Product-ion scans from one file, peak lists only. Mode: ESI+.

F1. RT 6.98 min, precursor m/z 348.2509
348.2509 100

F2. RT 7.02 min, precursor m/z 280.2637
280.2636 100

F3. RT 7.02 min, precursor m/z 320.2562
320.2560 100
285.2641 2
137.4855 2
96.8356 12
95.5571 2
91.9550 2
72.5374 7
62.2988 2
60.5861 2

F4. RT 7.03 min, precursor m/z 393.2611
393.2611 100

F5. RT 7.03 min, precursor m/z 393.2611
393.2611 100
293.3422 2
287.8603 2
277.9716 2

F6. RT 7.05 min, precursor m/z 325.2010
325.2009 100

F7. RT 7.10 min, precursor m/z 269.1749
269.1753 100

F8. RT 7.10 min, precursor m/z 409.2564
409.2570 100

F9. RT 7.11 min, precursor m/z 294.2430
294.2435 100

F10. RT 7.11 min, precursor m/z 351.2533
351.2538 100

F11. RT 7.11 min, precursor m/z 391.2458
391.2464 100

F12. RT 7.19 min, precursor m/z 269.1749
269.1747 100

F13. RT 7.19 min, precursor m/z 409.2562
409.2562 100

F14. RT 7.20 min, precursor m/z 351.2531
351.2538 100

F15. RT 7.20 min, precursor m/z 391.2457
391.2463 100

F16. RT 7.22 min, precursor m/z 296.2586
296.2585 100

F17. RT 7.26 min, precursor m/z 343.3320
343.3321 100

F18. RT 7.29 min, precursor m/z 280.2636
280.2636 100

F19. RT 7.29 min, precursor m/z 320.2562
320.2561 100

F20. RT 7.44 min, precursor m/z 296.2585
296.2585 100

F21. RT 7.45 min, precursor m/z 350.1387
350.1388 100

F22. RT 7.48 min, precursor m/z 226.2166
226.2166 100

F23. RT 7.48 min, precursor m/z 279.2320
279.2320 100

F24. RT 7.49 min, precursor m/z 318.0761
318.0762 100

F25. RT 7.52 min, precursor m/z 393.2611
393.2612 100

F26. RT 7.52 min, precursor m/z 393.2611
393.2617 100
187.6262 2
96.8373 4
85.7333 3
75.6510 2
74.1196 3
66.5701 3
57.8978 2
53.7852 2

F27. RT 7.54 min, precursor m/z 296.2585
296.2585 100

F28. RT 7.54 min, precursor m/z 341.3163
341.3163 100

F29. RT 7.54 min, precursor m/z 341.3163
296.2592 100
285.0092 25
279.2297 34
131.0715 16
91.0581 17
73.0473 24
69.0706 22

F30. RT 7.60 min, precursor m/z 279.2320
279.2319 100

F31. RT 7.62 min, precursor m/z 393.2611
393.2611 100

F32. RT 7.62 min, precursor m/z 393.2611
393.2613 100
345.0354 2
332.0909 4
306.9983 3
162.0907 2
113.1323 2
64.9335 2

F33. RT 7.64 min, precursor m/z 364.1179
364.1178 100

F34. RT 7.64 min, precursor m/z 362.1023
362.1023 100

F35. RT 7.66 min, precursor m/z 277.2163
277.2163 100

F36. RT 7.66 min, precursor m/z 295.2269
295.2269 100

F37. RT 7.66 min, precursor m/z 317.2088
317.2088 100

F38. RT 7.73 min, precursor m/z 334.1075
334.1077 100

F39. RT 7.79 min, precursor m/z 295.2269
295.2269 100

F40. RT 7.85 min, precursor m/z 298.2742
298.2741 100

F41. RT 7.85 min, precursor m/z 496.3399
496.3399 100

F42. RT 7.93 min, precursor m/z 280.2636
280.2636 100

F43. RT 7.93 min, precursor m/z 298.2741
298.2742 100

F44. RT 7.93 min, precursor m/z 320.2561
320.2561 100

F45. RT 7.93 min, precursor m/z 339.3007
339.3006 100

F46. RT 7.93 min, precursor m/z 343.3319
343.3319 100

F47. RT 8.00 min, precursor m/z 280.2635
280.2636 100

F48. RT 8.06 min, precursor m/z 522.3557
522.3558 100

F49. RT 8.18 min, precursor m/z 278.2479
278.2479 100

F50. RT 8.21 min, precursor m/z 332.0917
332.0918 100

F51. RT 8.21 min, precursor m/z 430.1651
430.1652 100

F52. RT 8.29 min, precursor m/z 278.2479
278.2479 100

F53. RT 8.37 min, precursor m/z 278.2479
278.2479 100

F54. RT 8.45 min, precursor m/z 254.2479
254.2480 100

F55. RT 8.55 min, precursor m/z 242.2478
242.2478 100

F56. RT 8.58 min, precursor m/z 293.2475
293.2475 100

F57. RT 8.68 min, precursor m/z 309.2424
309.2424 100

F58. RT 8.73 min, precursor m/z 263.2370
263.2370 100

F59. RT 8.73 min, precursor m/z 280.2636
280.2636 100

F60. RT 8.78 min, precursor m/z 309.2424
309.2425 100

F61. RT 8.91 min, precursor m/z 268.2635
268.2635 100

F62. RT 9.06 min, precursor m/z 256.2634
256.2635 100

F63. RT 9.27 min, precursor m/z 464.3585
464.3586 100

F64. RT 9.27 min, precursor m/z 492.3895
492.3895 100

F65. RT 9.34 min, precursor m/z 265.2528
265.2528 100

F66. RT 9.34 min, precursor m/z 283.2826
283.2827 20
282.2796 100

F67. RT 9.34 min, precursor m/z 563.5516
563.5517 100

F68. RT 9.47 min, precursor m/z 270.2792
270.2791 100

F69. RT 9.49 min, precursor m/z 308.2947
308.2946 100

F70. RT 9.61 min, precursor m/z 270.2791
270.2791 100

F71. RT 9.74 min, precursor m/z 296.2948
296.2950 100

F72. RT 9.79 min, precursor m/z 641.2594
641.2595 100

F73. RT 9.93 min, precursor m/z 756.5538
756.5538 100

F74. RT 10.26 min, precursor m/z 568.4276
568.4275 100
567.4198 18

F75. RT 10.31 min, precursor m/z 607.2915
607.2916 100
606.2839 5

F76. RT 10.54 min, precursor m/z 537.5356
537.5355 100

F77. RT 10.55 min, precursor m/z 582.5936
582.5935 100

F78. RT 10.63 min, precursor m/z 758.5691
758.5694 100

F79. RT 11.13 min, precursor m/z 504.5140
504.5139 100

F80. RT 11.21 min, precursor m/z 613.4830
613.4830 100

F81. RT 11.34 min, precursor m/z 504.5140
504.5140 100

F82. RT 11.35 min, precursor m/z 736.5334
736.5333 100

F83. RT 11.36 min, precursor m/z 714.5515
714.5515 100

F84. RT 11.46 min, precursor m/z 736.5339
736.5340 100

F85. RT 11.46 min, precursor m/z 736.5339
736.5341 100
659.5630 11
153.9307 10
145.0753 9

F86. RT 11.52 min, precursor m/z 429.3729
429.3730 100
